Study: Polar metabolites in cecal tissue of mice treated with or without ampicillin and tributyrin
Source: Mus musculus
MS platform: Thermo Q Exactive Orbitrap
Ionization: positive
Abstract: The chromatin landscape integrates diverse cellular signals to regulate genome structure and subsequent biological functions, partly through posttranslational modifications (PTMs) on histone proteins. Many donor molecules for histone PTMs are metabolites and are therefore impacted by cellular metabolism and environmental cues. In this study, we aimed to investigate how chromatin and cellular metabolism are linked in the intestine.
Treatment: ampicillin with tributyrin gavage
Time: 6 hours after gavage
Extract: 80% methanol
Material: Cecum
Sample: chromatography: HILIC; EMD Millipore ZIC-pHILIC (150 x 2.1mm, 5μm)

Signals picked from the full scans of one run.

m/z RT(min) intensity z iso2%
383.330 2.08 1.0e5 - -
285.076 2.08 9.4e4 - -
415.357 2.08 9.0e4 - -
429.264 2.08 8.3e4 - -
123.117 2.08 7.8e4 - -
411.362 2.08 7.2e4 - -
399.251 2.08 7.0e4 - -
263.128 2.08 7.0e4 - -
612.556 2.08 8.4e5 1 -
556.529 2.08 7.5e5 - -
449.302 2.08 6.5e5 - -
551.504 2.08 5.6e5 1 -
738.618 2.08 5.2e5 1 -
682.542 2.08 5.0e5 - -
871.572 2.08 4.9e5 - -
640.514 2.08 4.9e5 - -
592.473 2.08 4.9e5 - -
548.504 2.08 4.9e5 - -
626.537 2.08 4.6e5 - -
646.613 2.08 4.5e5 - -
645.544 2.08 4.1e5 - -
512.415 2.08 4.0e5 - -
581.242 2.08 3.8e5 - -
656.582 2.08 3.7e5 1 -
447.169 2.08 3.6e5 - -
502.374 2.08 3.5e5 - -
608.472 2.08 3.4e5 - -
445.367 2.08 3.4e5 - -
542.207 2.08 3.3e5 - -
465.298 2.08 3.3e5 - -
728.586 2.08 3.2e5 - -
696.526 2.08 3.1e5 - -
599.390 2.08 3.0e5 - -
620.503 2.08 2.8e5 - -
458.347 2.08 2.4e5 - -
686.358 2.08 2.4e5 - -
669.332 2.08 2.4e5 - -
600.467 2.08 2.4e5 - -
502.410 2.08 2.3e5 - -
469.391 2.08 1.9e5 - -
